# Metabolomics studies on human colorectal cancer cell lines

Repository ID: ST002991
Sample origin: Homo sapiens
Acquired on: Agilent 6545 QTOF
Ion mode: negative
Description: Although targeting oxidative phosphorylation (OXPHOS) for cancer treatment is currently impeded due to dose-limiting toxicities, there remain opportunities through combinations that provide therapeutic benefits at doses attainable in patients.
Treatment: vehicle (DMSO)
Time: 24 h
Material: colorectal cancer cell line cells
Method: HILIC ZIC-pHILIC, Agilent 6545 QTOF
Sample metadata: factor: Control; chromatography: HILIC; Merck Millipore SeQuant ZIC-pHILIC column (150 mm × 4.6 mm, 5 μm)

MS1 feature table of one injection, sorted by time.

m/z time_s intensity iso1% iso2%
330.979 224 6.4e3 - -
740.546 224 4.5e3 - -
323.116 224 2.8e3 - -
801.554 224 2.7e3 - -
245.140 224 2.7e3 - -
889.664 224 2.5e3 - -
619.285 224 2.3e3 - -
314.216 224 2.2e3 - -
240.158 224 2.2e3 - -
841.534 225 4.9e3 - -
524.297 225 3.8e3 - -
120.053 225 3.5e3 - -
597.329 225 2.8e3 - -
270.162 225 2.6e3 - -
380.997 225 2.5e3 - -
773.567 225 4.1e3 - -
367.212 225 2.7e3 - -
326.208 225 2.5e3 - -
281.002 227 4.3e3 - -
253.143 227 8.1e3 - -
329.189 227 5.2e3 - -
860.585 227 4.4e3 - -
617.471 227 3.7e3 54 -
265.176 228 6.7e3 - -
474.309 228 5.5e3 - -
131.007 228 5.0e3 - -
253.163 228 4.6e3 - -
303.252 228 2.6e3 - -
569.271 228 2.4e3 - -
617.499 228 2.2e3 - -
327.178 229 3.3e3 - -
157.138 230 1.0e4 - -
189.131 230 2.4e3 - -
113.061 230 2.2e3 - -
209.112 231 3.3e3 - -
209.094 231 6.5e3 - -
808.597 231 3.9e3 - -
250.975 231 3.2e3 - -
331.000 231 3.2e3 - -
135.985 231 2.3e3 - -
180.989 232 8.7e3 - -
247.457 232 3.8e3 - -
270.207 232 3.7e3 - -
882.548 232 2.8e3 - -
418.098 233 5.1e3 - -
644.985 233 2.7e3 - -
314.193 233 3.7e3 - -
643.490 233 2.5e3 - -
794.949 234 4.4e3 - -
715.507 234 4.3e3 - -
314.195 234 4.2e3 - -
437.272 234 3.7e3 - -
315.138 235 2.7e3 - -
480.333 236 3.5e3 - -
599.317 236 3.4e3 - -
875.557 236 2.2e3 - -
297.153 237 7.0e3 - -
269.157 237 6.3e3 - -
544.992 237 3.6e3 - -
860.600 237 3.6e3 - -
861.660 237 3.2e3 - -
247.459 238 4.2e3 - -
272.186 238 3.4e3 - -
143.107 238 3.0e3 - -
584.382 239 2.7e3 - -
250.978 239 2.6e3 - -
737.531 239 2.5e3 - -
295.002 239 2.4e3 - -
113.060 239 2.4e3 - -
462.298 240 2.5e3 - -
744.952 241 4.6e3 - -
240.157 241 2.5e3 - -
466.310 241 2.5e3 - -
700.558 242 6.3e3 - -
808.595 242 2.6e3 - -
860.637 242 2.5e3 - -
240.161 242 2.5e3 - -
840.535 243 5.7e3 - -
494.994 243 4.4e3 - -
840.567 243 4.1e3 - -
850.549 243 2.5e3 - -
435.250 243 2.2e3 - -
560.898 244 5.4e3 - -
500.277 244 3.4e3 - -
437.282 244 2.5e3 - -
582.340 244 6.3e3 40 -
478.318 246 4.3e3 - -
247.462 246 4.2e3 - -
301.158 246 3.5e3 - -
221.171 246 3.8e3 - -
479.297 246 2.8e3 - -
437.260 246 2.1e3 - -
480.309 247 7.7e3 - -
594.962 247 6.8e3 - -
464.313 248 3.9e3 - -
492.344 248 2.4e3 - -
584.355 248 5.1e3 - -
312.173 249 3.2e3 - -
481.317 249 2.6e3 - -
409.233 249 2.5e3 - -
